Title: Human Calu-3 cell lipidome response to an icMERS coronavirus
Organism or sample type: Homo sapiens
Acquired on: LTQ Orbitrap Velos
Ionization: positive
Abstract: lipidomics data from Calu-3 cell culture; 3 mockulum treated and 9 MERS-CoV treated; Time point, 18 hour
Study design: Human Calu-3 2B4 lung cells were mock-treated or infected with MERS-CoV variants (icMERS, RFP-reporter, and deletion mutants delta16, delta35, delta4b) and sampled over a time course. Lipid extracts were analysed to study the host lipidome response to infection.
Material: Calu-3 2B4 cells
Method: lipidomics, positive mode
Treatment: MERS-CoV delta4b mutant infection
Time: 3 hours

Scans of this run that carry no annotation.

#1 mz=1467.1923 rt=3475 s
       MZ intensity
===================
 719.7746         5
 720.6624        92
 721.6514        65
 722.7128         3
 734.6804        16
 735.6869        11
 744.6232         1
 745.8580         5
 746.6934       100
 747.6571        70
 748.6816         4
 760.6846        16
 761.6892        11
 832.8022         2
 871.6635         1
 902.9410         1
 903.7374         7
 904.7552         7
 929.7754         7
 930.7307         6
1407.2571         3
1408.2200        10

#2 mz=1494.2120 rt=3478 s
       MZ intensity
===================
 720.6149         2
 746.6731        80
 747.6991       100
 748.7056        36
 749.7362         1
 760.7297        12
 761.7150        18
 762.7280         6
 774.7867         1
 832.8527         2
 871.8390         1
 929.7568         5
 930.8424         8
 931.7889         4
1434.1827         4
1435.2216         3

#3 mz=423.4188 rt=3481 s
       MZ intensity
===================
  97.1016        13
 109.0986         9
 111.0533        11
 125.0634         9
 135.0452         9
 149.1455        10
 153.1483        10
 167.1553         9
 181.1257         9
 195.1838        10
 205.2133         8
 209.2104         9
 213.2103         8
 219.2654         8
 223.2023        12
 237.2612         8
 251.2200         8
 265.2895        10
 279.3137         9
 331.4076        39
 349.4102       100
 351.4236        30

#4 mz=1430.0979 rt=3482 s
       MZ intensity
===================
 339.2766        16
 364.2255        18
 390.2572        38
 392.3054         1
 462.3158         4
 561.5833        10
 587.5289        13
 684.6988         4
 702.5436        59
 710.6191         5
 725.6055         1
 726.7782         2
 728.5507       100
 950.8068        39
1289.2209         2

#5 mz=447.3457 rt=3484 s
       MZ intensity
===================
  83.0894         2
  85.0295        24
  99.0509        19
 141.0857        83
 149.0090         5
 167.0603         1
 286.9776         2
 289.1208       100
 307.2043        32
 429.5287         4
 431.2052         4

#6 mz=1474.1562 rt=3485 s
       MZ intensity
===================
 692.7896        18
 708.5228        12
 729.8511        36
 746.6017        15
 747.6606        79
 755.4413         5
 767.6357         9
 772.5372       100
 773.5707        38
 796.6704        20
 870.5981        23
 887.7501         5
 914.6588        25
 927.9552        13
 994.7612         5
1401.2876        30
1428.5659         7
1457.2402        13

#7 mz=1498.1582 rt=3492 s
       MZ intensity
===================
 722.7924        26
 724.7235        14
 746.6984        27
 747.6295        14
 748.9412        17
 749.7701        77
 750.8342        62
 751.9597        24
 763.7772        13
 765.7073        18
 769.6216        33
 776.6633        35
 791.7183        13
 796.7689       100
 832.9565        20
 876.2061        11
 932.9021        12
 935.7941        31
1126.0656        15
1132.8348        14
1139.0636        27
1480.2117        17

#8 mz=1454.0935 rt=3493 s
       MZ intensity
===================
  95.0856         7
 121.1012         5
 184.0735       100
 185.0801         5
 203.1813         7
 207.0978         5
 279.2712         7
 291.3391         5
 294.3147         7
 307.2985         7
 319.8331         4
 339.2895        56
 361.2749        44
 364.2599        13
 375.0295         5
 392.2946        20
 624.8612         5
 643.3006         5
 657.5233         5
 855.5179         5
 882.7051         5
 978.1011         5

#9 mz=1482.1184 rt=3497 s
       MZ intensity
===================
 720.6570        53
 721.6832        37
 722.6941        24
 729.5103        10
 733.9070         8
 734.7812        39
 735.7254        46
 736.6650        43
 746.6842        40
 747.6519       100
 748.6477        66
 749.5989        11
 750.7850        12
 760.6991        18
 761.6179        34
 762.6551        36
 774.7295         9
 775.7878        13
 776.7731        24
 945.7688        12
1335.7710        11
1423.1879         9

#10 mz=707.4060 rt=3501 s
       MZ intensity
===================
 183.9581        23
 185.0073         1
 237.1602         2
 321.9529        36
 333.3063        26
 351.3152       100
 371.1093         1
 441.2946         3
 561.5449         3
 564.5319         4
 565.5597         8
 566.5594        18
 583.5959         5
 587.5632         6
 609.6062        11
 688.0840         2
 688.9514         4
 690.2429        58
 690.9196         1

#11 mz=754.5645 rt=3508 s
       MZ intensity
===================
 295.3467         1
 361.3147        13
 362.3129        24
 363.3160        16
 365.3989         1
 390.3245         3
 392.3658        64
 393.3401       100
 394.3220        56
 613.6560        10
 695.5844         1
 735.7598         4
 736.6318        29

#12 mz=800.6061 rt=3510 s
       MZ intensity
===================
 184.0091        28
 184.9844         2
 186.0099         1
 409.3478         1
 414.3105         8
 489.2989         2
 507.3239         4
 637.5961         1
 659.6304        13
 677.6431         9
 757.5856       100

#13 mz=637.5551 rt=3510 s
       MZ intensity
===================
 171.1243         2
 173.0746         2
 187.2095         2
 199.1269         2
 211.1815         2
 213.1572         2
 227.1580         2
 269.2888         2
 289.2733         5
 293.3109         3
 305.3073         8
 307.3171       100
 311.3467         7
 313.2732         4
 331.3849         3
 333.2997         5
 563.5901         3
 581.3038        21
 582.3528         3
 601.5927         2
 619.6380        30
 629.2230         3

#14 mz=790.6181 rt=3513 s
       MZ intensity
===================
 184.0103       100
 184.9813        25
 185.9695         6
 385.3263         4
 406.3271        10
 605.6168        19
 649.6663         1
 747.6105         1
 772.7202         1

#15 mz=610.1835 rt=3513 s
       MZ intensity
===================
 147.0659         3
 149.0451         8
 221.0848        24
 225.0434         1
 239.0955         7
 266.9995         5
 281.0517        15
 285.0101         9
 299.0623        10
 326.9663         1
 344.9775         2
 355.0706       100
 371.1017         2
 400.9854         9
 415.0375        11
 418.9957         3
 489.0565         4

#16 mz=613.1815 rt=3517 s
       MZ intensity
===================
 149.0449        35
 221.0844        49
 222.0850        31
 223.0811        22
 266.9991        12
 268.9966        12
 281.0511        18
 282.0519        21
 283.0483        21
 285.0103        20
 286.0098        23
 287.0067        24
 288.0079        14
 299.0617        12
 300.0621        15
 301.0590        14
 355.0703        43
 356.0707        93
 357.0678        99
 358.0681       100
 402.9827        19
 403.9822        23

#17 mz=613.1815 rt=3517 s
       MZ intensity
===================
 221.0276         4
 222.0195         4
 223.1392         3
 224.0757         2
 269.0368         3
 281.0500         3
 282.0179         4
 282.9695         4
 284.0608         3
 355.0647        35
 356.0658        74
 357.0535        91
 358.0632       100
 371.1899         3
 372.1010         4
 373.0747         5
 374.0791         5
 418.0208         2
 579.1984         2
 580.1529        12
 594.6271         2
 595.9998         9

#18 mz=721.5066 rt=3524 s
       MZ intensity
===================
 183.9935       100
 185.0190        19
 186.1306         3
 364.2796         2
 579.5851         3
 580.6801         8
 581.6990        25
 663.4531         7
 705.5433         1

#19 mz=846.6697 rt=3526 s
       MZ intensity
===================
 184.0194        27
 283.1619         2
 309.3478         1
 464.4141         1
 552.5416         1
 659.7072         4
 661.0545         8
 661.7118        52
 662.7382         2
 663.6415         3
 687.9541         1
 704.2308         2
 705.6832        72
 723.7120         2
 728.6441         1
 748.5826         1
 786.0966         1
 786.8365        13
 787.6876        68
 788.7231       100
 828.9896         3
 829.7946         2

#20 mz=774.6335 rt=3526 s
       MZ intensity
===================
 183.9611       100
 184.9467        19
 185.9897         4
 414.3221         2
 481.2877         1
 633.5547         6
 651.6538         2
 731.5366        30

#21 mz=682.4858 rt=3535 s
       MZ intensity
===================
 213.1565        12
 315.3070        15
 401.4639        14
 423.4782        12
 442.3547        11
 456.4814        11
 489.6852        10
 494.3736        10
 504.7136        11
 536.6145        37
 537.6542        54
 558.6484        35
 559.5909        23
 562.7661        10
 584.7289        22
 585.7689        11
 622.4799        13
 640.4069        11
 647.5626        25
 652.4267        10
 664.9350       100
 665.7446        65

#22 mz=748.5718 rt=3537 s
       MZ intensity
===================
 183.9955        21
 184.9761         4
 186.0051         1
 605.6403         9
 606.6747        13
 607.6250       100

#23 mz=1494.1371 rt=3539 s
       MZ intensity
===================
 605.7048        58
 606.6321        67
 607.6096        39
 706.5973        11
 720.6663        10
 722.6084         3
 732.7189        13
 734.8717         4
 735.5850         5
 746.6765        56
 747.6458       100
 748.6632        50
 760.6703         8
 761.6552         4
 762.6415        18
 773.7598         4
 788.5576        25
 802.8118         4
 912.5964         3
 929.5656         3
 930.6860         9
 972.7765         4

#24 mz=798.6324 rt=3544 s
       MZ intensity
===================
 183.9992       100
 185.0012        11
 185.9688         2
 591.7276         1
 613.6415         1
 655.7300         2
 656.6276         4
 657.6667        14
 738.6310         6
 739.6752         5
 755.6025         3

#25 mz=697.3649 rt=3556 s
       MZ intensity
===================
 179.1309         1
 305.3094        17
 321.8916         1
 323.3360       100
 340.0654        27
 573.7601         1
 677.4323         1
 678.2004         2
 678.8604         5
 679.7927        19
 680.4321        61

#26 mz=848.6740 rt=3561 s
       MZ intensity
===================
 183.9460       100
 221.9762         8
 564.4609         4
 641.7996         2
 649.6258        10
 662.7195         3
 663.7314        18
 665.6528        12
 706.6995         6
 707.6377        48
 747.5150        33
 766.7187        10
 788.6572         5
 789.5834        59
 790.6664        22
 810.6890         8
 811.7059         4
 812.5890         3
 819.7188         3
 820.8920         4
 830.7712        12
 831.5541        12

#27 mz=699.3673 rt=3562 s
       MZ intensity
===================
 137.1282         2
 207.1331         2
 305.3022        10
 306.3292         3
 323.3151        60
 324.3448        26
 325.3318        31
 340.1170         7
 341.0746         9
 341.9851        12
 552.6691         1
 655.7595         1
 680.5188         7
 682.2205       100

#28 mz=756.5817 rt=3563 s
       MZ intensity
===================
  95.0853         5
 107.0854         2
 109.1012         3
 121.1009         2
 146.9819        15
 184.0734        18
 294.3155         4
 295.3185         5
 296.3224         2
 363.2898        58
 364.2928       100
 365.2958        67
 366.3064         3
 391.3209         5
 392.2943        11
 393.2962        17
 394.2987        10
 551.5466        10
 573.4753         5
 615.5716         7
 697.5165        28
 756.5925         7

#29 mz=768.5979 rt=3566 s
       MZ intensity
===================
 163.8660         1
 183.9727         4
 406.2952         2
 407.3240         2
 408.3029         1
 563.5983         2
 585.5402         2
 588.6133         2
 605.6117         1
 606.7302         1
 613.5940         4
 627.5967        40
 645.6828         2
 670.5919         1
 708.7434         7
 709.5766       100
 710.1934         3
 725.5364        33

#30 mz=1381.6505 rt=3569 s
       MZ intensity
===================
 432.3353        52
 481.4056        21
 566.5375        63
 594.4302        72
 673.4814        32
 674.7915        15
 772.6837        48
 785.7736        46
 810.7180        53
 814.6069        53
 815.8457        38
 836.6953       100
 996.7784        68
1016.8787        73
1048.2307        53
1052.0576        89
1103.6686        16
1124.7374        48
1177.8146        17
1345.1158        19
1346.2998        97
1363.2283        11

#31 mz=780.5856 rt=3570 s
       MZ intensity
===================
 295.2900         1
 359.2644         2
 360.2637         2
 363.2448         5
 387.3044        10
 388.3011        18
 389.3004        11
 390.2872        14
 391.3654         6
 392.3159        43
 393.3003        57
 394.2912        27
 418.3143        23
 420.3480         7
 421.3426        10
 422.4095         5
 497.3355         4
 639.6121       100
 721.5206        29
 736.5515         2
 761.6140         6
 762.5867        21

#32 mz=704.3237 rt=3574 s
       MZ intensity
===================
  99.0973         2
 110.9214         1
 134.0278         1
 184.0736         4
 189.1883         2
 246.8627         2
 443.6968         2
 465.2291         2
 506.5447         2
 532.5561         2
 555.9258         2
 663.5567         2
 704.3226       100

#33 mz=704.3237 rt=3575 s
       MZ intensity
===================
 183.9980        84
 185.0991         6
 327.3303         4
 339.3014        13
 340.2742        16
 341.3925        12
 364.2429        69
 365.2818        82
 366.2748        38
 378.2593        10
 390.2939         3
 391.3685         4
 392.3564         9
 393.2940         4
 563.5998       100
 615.7737         2
 644.7382         3
 685.6592        21
 686.6563        44
 687.6996         2

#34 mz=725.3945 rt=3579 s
       MZ intensity
===================
 164.0221         6
 306.3094         6
 361.2924        24
 362.3886        23
 364.2916        97
 365.3675        73
 386.4010        14
 441.3689         5
 578.6718         6
 579.7197        10
 599.6619         5
 600.6649        49
 601.6153        75
 605.7559        11
 627.6013        97
 666.5941        48
 680.9308         6
 681.5977       100
 682.5895        62
 706.6295        16
 707.6401        40
 708.5692         9

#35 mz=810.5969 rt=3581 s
       MZ intensity
===================
  95.0852         2
  97.1010         1
 109.1012         2
 146.9818       100
 184.0735        32
 265.2527         3
 267.2682         1
 467.2539         6
 469.2689         2
 504.3446         1
 506.3603         1
 605.5511        53
 627.5322        76
 751.5247        19
 810.5999         7

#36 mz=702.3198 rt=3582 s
       MZ intensity
===================
 339.2955        24
 364.2694       100
 390.2968         4
 392.3387         4
 684.5700        14

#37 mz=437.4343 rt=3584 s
       MZ intensity
===================
  97.0667         1
 111.0540         1
 125.0305         1
 139.0500         1
 149.1255         1
 153.0353         1
 163.0919         1
 167.0716         1
 177.1857         1
 181.1115         1
 195.2140         1
 209.1576         1
 223.1873         1
 237.2483         1
 251.2354         1
 265.2897         1
 293.2612         1
 345.3807         4
 347.3994         3
 363.3991        15
 383.4161       100

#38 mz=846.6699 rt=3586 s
       MZ intensity
===================
 184.0806         7
 659.8223         2
 661.7066       100
 662.9111         3
 663.5883         2
 684.8188         1
 705.6603        24
 706.4759         1
 723.6682         2
 786.8094         4
 787.6941        20
 788.7955        16
 802.7629         2
 803.6789        10
 828.8295         5

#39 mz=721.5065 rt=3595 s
       MZ intensity
===================
 124.9997         2
 146.9821         1
 184.0736       100
 185.0771        20
 186.0778         6
 371.0474        27
 372.0504         9

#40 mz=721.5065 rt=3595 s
       MZ intensity
===================
 184.0356       100
 184.9985        18
 186.0752         4
 359.3218         3
 364.3993         8
 371.0942        68
 372.0818        23
 577.6487         3
 580.6849         1
 581.6949         2
 597.6918         3
 598.6391         5
 599.6721         2
 601.7338         2
 623.5963         2
 624.6703         4
 663.6392         3
 664.6711         1
 679.6458         2
 703.8259         2
 704.7305         6
 705.5699         9

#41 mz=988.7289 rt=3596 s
       MZ intensity
===================
  99.8611         3
 128.1164         3
 146.9182         4
 213.9037         3
 273.8943         3
 281.1897         4
 313.0856         3
 345.3285         3
 348.9960         3
 396.9097         4
 400.2723         3
 403.1909         3
 597.8522         4
 601.7558         3
 670.8160         3
 692.5742         3
 825.6617        13
 826.6642        53
 887.3170         4
 954.3676         4
 988.7172       100

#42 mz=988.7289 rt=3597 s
       MZ intensity
===================
 376.3177        14
 396.3351        15
 427.1088        17
 738.9005         9
 802.2895        11
 806.6751        10
 810.6993        11
 814.8237         9
 818.6262        13
 824.5403        23
 825.8264        78
 826.8404       100
 827.9254        20
 865.3090        22
 866.7100        10
 928.7245        22
 929.7373        12
 931.0862        29
 954.0208        11
 970.3029        28
 971.1136        36
 972.0170        13

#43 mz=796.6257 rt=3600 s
       MZ intensity
===================
 183.9648        46
 528.3863         2
 613.6141         1
 655.6288       100
 736.6302        19
 737.5971        14
 752.5948         2
 753.6964         1

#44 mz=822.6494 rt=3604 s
       MZ intensity
===================
 183.9704        26
 395.3642         1
 639.6423         1
 681.6265       100
 762.6254         5
 763.6036        13
 822.6488         4

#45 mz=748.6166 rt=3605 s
       MZ intensity
===================
 183.9662       100
 184.9222        24
 185.9460         9
 364.2310        13
 385.2334         4
 563.4877         2
 605.5762         7
 606.5945        11
 607.6043        85
 650.5730         1
 705.4904         2
 730.6584         4

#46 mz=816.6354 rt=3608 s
       MZ intensity
===================
 183.9693       100
 184.9442        28
 185.9650         9
 432.4582         1
 605.5246         3
 631.5825        40
 662.7139         2
 675.5128         2
 693.5253         3
 718.4752         3
 757.5668        16
 758.4944         1
 772.7781         1
 773.5695         6
 798.8473         2
 799.7021         1
 816.6317        16

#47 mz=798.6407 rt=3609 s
       MZ intensity
===================
 183.9970        81
 184.9493         4
 591.7206         1
 613.6421         1
 615.6143         2
 655.7174         1
 656.8185         5
 657.6838       100
 738.6921         5
 739.6199        11
 755.6050         3

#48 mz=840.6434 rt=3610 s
       MZ intensity
===================
 183.9905       100
 184.9386         2
 207.9482         5
 504.5270         1
 633.5835         4
 641.6752         2
 653.7611         2
 654.7784         3
 655.6754        81
 699.5164         2
 717.6606         2
 742.7686         3
 753.7047         4
 780.6839         1
 781.6683        10
 782.6947         6
 797.7680         4
 822.8685         2

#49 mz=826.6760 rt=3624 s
       MZ intensity
===================
 120.9659         5
 124.0360         2
 162.9559         2
 164.0086         5
 184.0733       100
 185.0768        11
 186.0776         3
 215.8117         1
 222.0141        11
 295.1895         2
 335.3295         3
 341.3057         3
 372.3741         2
 442.1068         1
 487.2251         4
 565.5544         1
 605.5511         5
 627.5354         5
 643.5868         6
 685.5528         9
 767.5775         4
 783.5312        11

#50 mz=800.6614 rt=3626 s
       MZ intensity
===================
 183.9505       100
 184.9677        13
 185.9438         3
 414.3947         1
 615.6942         2
 620.6370         2
 631.5526         1
 657.6880         1
 658.7022         2
 659.6537        20
 740.7178         2
 741.6193         4
 757.5278        13
 758.5229         1
 782.7936         8

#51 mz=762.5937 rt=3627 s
       MZ intensity
===================
 184.0236       100
 184.9923        13
 186.0947         4
 294.3195        17
 577.6458         4
 620.6990         1
 621.6917         9
 637.7931         1
 638.7499         2
 663.6251         2

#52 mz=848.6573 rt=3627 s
       MZ intensity
===================
 124.9999         1
 184.0736        14
 484.3247         2
 668.5954         1
 686.6071         2
 830.6530         1
 848.6592       100

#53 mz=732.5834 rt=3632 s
       MZ intensity
===================
  95.0853         5
  97.1009         4
 109.1011         4
 111.1167         2
 121.1011         3
 124.9998         3
 135.1169         3
 184.0734       100
 266.2843         5
 267.2877         6
 295.3185         3
 339.2895        14
 340.2928        22
 341.2957        14
 364.2611         5
 365.2651         7
 366.2672         4
 367.3210        24
 368.3242        46
 369.3269        34
 393.2962         4
 394.2993         2

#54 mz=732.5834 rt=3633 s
       MZ intensity
===================
 184.0298        18
 339.3462         9
 340.3507        13
 341.3324         9
 364.3316        72
 365.3219       100
 366.2921        52
 367.3506        18
 368.3731        30
 369.3865        20
 391.4338         2
 392.3600        39
 393.3470        59
 394.3439        34
 418.3505         1
 419.4699         2
 420.3857         2
 591.6557         4
 713.8201         7
 714.6865        44

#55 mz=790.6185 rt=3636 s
       MZ intensity
===================
 184.0288        46
 185.0267        11
 186.0402         4
 591.7244         1
 605.6313       100
 649.6274         1
 732.7955         1
 747.6295         2

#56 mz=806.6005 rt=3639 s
       MZ intensity
===================
 184.0872         4
 385.3044        18
 386.3108        27
 387.2931        12
 389.3449        28
 390.2902         9
 392.3127        47
 415.3480        22
 417.4563         5
 418.3461       100
 420.3626        75
 421.3585        97
 422.3593        44
 446.4863         3
 606.6323         2
 607.6199         9
 665.6863        15
 747.6275         6
 762.6427         8
 763.6462         3
 787.7013        12
 788.6720        40

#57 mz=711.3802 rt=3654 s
       MZ intensity
===================
 223.1965         3
 307.3572         4
 308.3061         4
 319.3192        25
 336.3467         3
 337.3244       100
 340.0544        24
 441.2943        15
 442.3171        12
 443.3676         3
 469.3318         3
 564.5759         9
 565.6428         4
 572.4606         5
 586.7154         7
 590.5948        41
 591.7281        23
 612.6288        49
 613.6807        18
 692.7847         7
 693.7710        15
 694.4720        49

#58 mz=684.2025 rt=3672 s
       MZ intensity
===================
 147.0656         8
 149.0449        27
 167.0556         4
 207.0326         9
 221.0845        45
 223.0640         6
 225.0432        25
 239.0951        12
 266.9994         9
 281.0513        19
 285.0099        17
 295.1035         3
 299.0619        13
 324.9871         2
 341.0179       100
 355.0704        64
 359.0288        71
 400.9847        15
 415.0373         3
 418.9943         5
 429.0887        38
 475.0035         7

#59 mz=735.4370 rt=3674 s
       MZ intensity
===================
 183.9942        54
 185.0656         5
 265.2802         1
 277.2703         1
 279.3027         2
 307.2557         3
 321.9905        27
 361.3867        35
 371.1202         1
 379.3588       100
 396.4859         1
 495.4224         2
 589.5783        19
 592.6341         6
 593.6806        14
 594.6434        21
 611.5949        40
 615.6459         5
 637.5518         8
 716.4890         3
 717.7642        13
 718.5397        32

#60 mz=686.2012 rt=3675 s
       MZ intensity
===================
 149.0449        36
 221.0845        58
 222.0855        13
 223.0802        22
 225.0433        31
 239.0954        18
 281.0514        20
 285.0099        13
 299.0621        16
 341.0180        86
 342.0182        44
 343.0158        85
 355.0703        73
 356.0707        39
 357.0681        73
 359.0291        58
 360.0290        34
 361.0266        64
 402.9822        15
 429.0887        46
 430.0898        40
 431.0873       100

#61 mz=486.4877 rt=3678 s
       MZ intensity
===================
 149.1112         4
 235.1270         5
 239.9518         3
 284.1584         3
 346.2541         4
 353.4366         6
 354.3309         3
 362.1912         2
 368.1977         3
 420.3349         2
 423.3579         3
 426.4550        11
 429.4289         6
 430.3853         4
 437.7613         3
 440.2665         3
 441.3138         3
 443.4442         3
 468.4406        18
 469.4151        25
 470.5150         4
 486.4826       100

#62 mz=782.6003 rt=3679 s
       MZ intensity
===================
 184.0062         2
 361.3190        13
 362.3293        21
 363.3323         9
 390.3354        40
 392.3755         3
 393.4020        16
 394.3727         2
 416.4644         1
 418.3743         2
 420.4059        69
 421.3840       100
 422.3746        46
 444.3826         2
 599.6049         5
 602.6898         2
 641.6519        39
 722.7274         2
 723.6119        43
 738.6285         1
 763.6665        10
 764.6903        28

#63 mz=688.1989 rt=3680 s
       MZ intensity
===================
 149.0450        47
 221.0845        37
 223.0807        34
 225.0435        25
 227.0399        21
 341.0174        28
 342.0185        34
 343.0153       100
 344.0161        32
 345.0129        46
 355.0706        22
 356.0711        28
 357.0678        61
 358.0671        28
 359.0617        33
 360.0308        28
 361.0265        79
 362.0262        34
 363.0251        30
 431.0878        44
 432.0874        20
 433.0837        30
